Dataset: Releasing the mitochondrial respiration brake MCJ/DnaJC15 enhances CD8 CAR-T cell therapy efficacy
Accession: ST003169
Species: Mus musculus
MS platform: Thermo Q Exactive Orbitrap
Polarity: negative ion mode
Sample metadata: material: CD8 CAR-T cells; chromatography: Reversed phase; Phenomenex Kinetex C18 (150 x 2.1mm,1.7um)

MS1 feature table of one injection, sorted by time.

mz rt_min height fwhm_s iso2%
314.861 0.66 2.1e5 3 -
694.786 0.66 2.1e5 2 -
378.918 0.66 2.1e5 2 -
654.830 0.66 1.9e5 2 -
130.957 0.66 1.9e5 4 -
644.770 0.66 1.9e5 1 -
314.932 0.66 1.8e5 2 -
586.811 0.66 1.8e5 2 -
666.855 0.66 1.7e5 2 -
336.909 0.66 1.6e5 1 -
154.996 0.66 1.5e5 2 -
394.867 0.66 1.5e5 2 -
522.810 0.66 1.5e5 2 -
406.983 0.66 1.4e5 1 -
588.801 0.66 1.4e5 1 -
567.000 0.67 6.3e5 2 -
140.986 0.67 5.6e5 3 -
319.095 0.67 5.2e5 2 -
577.029 0.67 5.0e5 2 -
490.980 0.67 4.2e5 2 -
634.987 0.67 4.1e5 2 -
455.069 0.67 4.1e5 2 -
602.913 0.67 3.7e5 1 -
380.852 0.67 3.2e5 2 -
131.035 0.67 3.2e5 2 -
501.009 0.67 3.1e5 2 -
684.915 0.67 2.9e5 1 -
581.016 0.67 2.8e5 2 -
626.955 0.67 2.6e5 1 -
692.946 0.67 2.5e5 1 -
584.814 0.67 2.5e5 2 -
513.028 0.67 2.4e5 2 -
591.044 0.67 2.4e5 1 -
530.842 0.67 2.4e5 2 -
450.836 0.67 2.4e5 2 -
645.016 0.67 2.4e5 2 -
702.975 0.67 2.4e5 2 -
400.909 0.67 2.3e5 2 -
332.922 0.67 2.3e5 2 -
716.990 0.67 2.2e5 1 -
704.815 0.67 2.2e5 2 -
264.934 0.67 2.0e5 2 -
674.886 0.67 1.9e5 2 -
638.974 0.67 1.8e5 1 -
742.874 0.67 1.7e5 2 -
562.806 0.67 1.5e5 2 -
694.943 0.67 1.5e5 1 -
156.975 0.67 1.5e5 3 -
118.051 0.67 1.4e5 3 -
706.961 0.67 1.4e5 1 -
143.035 0.67 6.0e5 2 -
322.893 0.67 3.9e5 2 -
387.082 0.67 3.5e5 2 -
558.968 0.67 2.9e5 2 -
149.046 0.67 2.7e5 2 -
84.991 0.67 2.6e5 3 -
546.942 0.67 2.5e5 2 -
614.930 0.67 2.5e5 2 -
128.960 0.67 2.1e5 2 -
241.092 0.67 1.9e5 2 -
154.062 0.67 1.9e5 2 -
256.959 0.67 1.8e5 3 -
422.993 0.68 5.6e5 2 -
556.971 0.68 4.5e5 2 -
217.048 0.68 4.3e5 2 -
428.939 0.68 1.1e5 2 -
146.966 0.68 3.5e5 1 -
478.955 0.68 2.7e5 2 -
242.052 0.68 2.7e5 1 -
219.045 0.68 2.0e5 1 -
235.076 0.68 1.6e5 2 -
613.089 0.68 1.6e5 2 -
482.949 0.68 1.4e5 1 -
615.086 0.68 1.4e5 1 -
536.914 0.68 1.2e5 1 -
84.009 0.68 1.2e5 2 -
671.048 0.68 1.1e5 1 -
497.172 0.69 4.8e5 3 -
119.947 0.69 4.7e5 2 -
104.021 0.69 3.1e5 2 -
414.961 0.69 3.0e5 2 -
472.921 0.69 2.9e5 2 -
555.131 0.69 2.4e5 2 -
530.880 0.69 2.1e5 3 -
357.003 0.69 1.9e5 2 -
121.944 0.69 1.6e5 2 -
281.081 0.69 1.4e5 2 -
557.127 0.69 1.2e5 1 -
284.846 0.69 1.2e5 2 -
282.824 0.69 1.2e5 1 -
152.884 0.69 5.8e5 2 -
470.924 0.69 5.0e5 4 -
204.018 0.69 4.5e5 1 -
468.926 0.69 3.5e5 2 -
444.674 0.69 2.7e5 1 -
475.190 0.69 2.0e5 2 -
139.998 0.69 1.6e5 2 -
526.884 0.69 1.6e5 1 -
442.677 0.69 1.4e5 1 -
388.712 0.69 1.4e5 1 -
